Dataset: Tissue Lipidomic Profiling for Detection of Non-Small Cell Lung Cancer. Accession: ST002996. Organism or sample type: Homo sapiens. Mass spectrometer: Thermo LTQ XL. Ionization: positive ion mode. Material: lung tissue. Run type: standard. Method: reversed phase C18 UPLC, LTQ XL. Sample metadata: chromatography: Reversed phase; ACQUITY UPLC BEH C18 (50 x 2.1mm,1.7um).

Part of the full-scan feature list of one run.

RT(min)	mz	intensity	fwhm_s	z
3.70	104.1058	3.2e3	15	-
3.70	205.0863	2.4e3	27	-
3.70	429.4168	2.0e3	19	-
3.70	62.0590	1.8e3	51	-
3.70	360.1774	1.4e3	29	-
3.70	158.0547	1.2e3	44	-
3.70	104.1138	1.2e3	34	-
3.74	151.0954	3.6e4	85	1
3.74	186.0444	6.2e3	85	-
3.74	670.4606	4.7e3	15	-
3.74	324.2189	4.7e3	44	-
3.74	136.0745	2.6e3	104	-
3.74	143.0802	2.0e3	70	-
3.74	240.1448	1.5e3	22	-
3.74	146.1161	1.5e3	44	-
3.74	139.0491	1.5e3	39	-
3.74	189.3168	1.1e3	12	-
3.74	189.3717	9.9e2	34	-
3.79	61.0639	3.9e4	27	-
3.79	670.4672	7.0e3	15	-
3.79	698.4921	6.3e3	12	1
3.79	796.9292	3.6e3	53	-
3.79	468.4719	3.4e3	10	-
3.79	172.1511	2.5e3	188	-
3.79	437.3471	2.3e3	63	-
3.79	239.1493	2.3e3	22	-
3.79	325.2217	2.2e3	34	-
3.79	164.1440	2.2e3	22	-
3.79	131.1167	1.7e3	44	-
3.79	199.2261	1.4e3	29	-
3.79	83.0734	1.3e3	12	-
3.83	130.0859	5.7e3	12	-
3.83	109.0748	2.8e3	22	-
3.83	188.1266	2.2e3	237	-
3.83	329.2892	2.0e3	34	-
3.83	338.3258	1.7e3	36	-
3.83	174.1282	1.5e3	12	-
3.83	204.1218	1.1e3	12	-
3.87	144.9809	1.3e4	75	-
3.87	412.3754	1.5e3	22	-
3.87	320.9683	9.4e2	29	-
3.91	90.0903	4.9e4	10	-
3.91	60.0798	5.0e3	29	-
3.91	86.0589	3.6e3	29	-
3.91	197.1291	1.6e3	15	-
3.91	53.5507	1.5e3	56	-
3.91	156.1010	1.3e3	19	-
3.95	111.0905	1.9e4	53	-
3.95	328.2868	4.9e3	36	-
3.95	374.3472	2.8e3	12	-
3.95	218.2099	1.8e3	56	-
3.95	197.2352	1.4e3	14	-
3.95	177.0341	1.4e3	19	-
3.95	151.0856	1.2e3	12	-
3.95	234.1318	1.2e3	24	-
3.95	458.4347	1.2e3	24	-
3.99	128.0694	4.6e3	27	-
3.99	137.0458	2.0e3	29	-
3.99	149.0221	1.8e3	31	-
3.99	254.1581	1.3e3	51	-
4.03	113.1061	8.7e3	17	-
4.03	61.0387	4.8e3	29	-
4.03	96.0797	2.0e3	138	-
4.03	432.3850	1.5e3	65	-
4.03	163.1233	1.3e3	17	-
4.07	199.2346	5.5e3	22	-
4.07	144.1016	2.8e3	17	-
4.07	88.5486	2.4e3	32	-
4.07	166.0864	1.9e3	17	-
4.07	161.1060	1.9e3	68	-
4.07	314.2668	1.8e3	124	-
4.07	148.0756	1.3e3	14	-
4.07	124.0945	1.2e3	22	-
4.11	256.1761	4.5e3	34	-
4.11	619.0473	2.6e3	24	-
4.11	133.1040	2.4e3	46	-
4.11	429.3894	2.2e3	61	-
4.11	191.0666	1.4e3	22	-
4.11	137.0698	1.3e3	17	-
4.11	393.2887	1.2e3	14	-
4.15	90.0903	5.0e4	19	-
4.15	61.0639	3.8e4	10	-
4.15	199.2360	4.9e3	24	-
4.15	268.0740	3.3e3	48	-
4.15	284.2925	2.6e3	24	-
4.15	114.0538	1.1e3	24	-
4.19	96.0433	8.4e3	17	-
4.19	84.0812	4.9e3	10	-
4.19	967.2594	2.2e3	24	-
4.19	151.0341	1.4e3	22	-
4.19	154.7642	9.0e2	14	-
4.23	429.4127	3.9e3	63	-
4.23	161.0704	3.8e3	22	-
4.23	199.2398	2.8e3	56	-
4.23	157.1323	2.7e3	34	-
4.23	118.1214	2.3e3	149	-
4.23	466.2278	2.1e3	55	-
4.23	153.1010	1.8e3	144	-
4.23	146.1165	1.6e3	19	-
4.23	160.1317	1.6e3	39	-
